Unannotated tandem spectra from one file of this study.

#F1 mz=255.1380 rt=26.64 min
m/z 117.0687: 1000
m/z 237.1265: 377
m/z 105.0321: 339
m/z 115.0553: 180
m/z 189.0055: 164
m/z 118.0745: 127
m/z 238.1324: 95
m/z 192.0142: 84
m/z 91.0510: 76
m/z 191.0091: 62
m/z 157.0677: 56
m/z 77.0324: 55
m/z 157.0450: 54
m/z 189.9969: 51
m/z 255.1396: 47
m/z 121.0660: 40
m/z 194.0171: 38
m/z 207.0182: 37
m/z 194.0012: 35
m/z 193.0097: 35
m/z 235.0144: 34
m/z 193.0985: 34
m/z 219.1198: 31
m/z 233.0326: 28
m/z 164.0031: 26
m/z 116.0607: 26
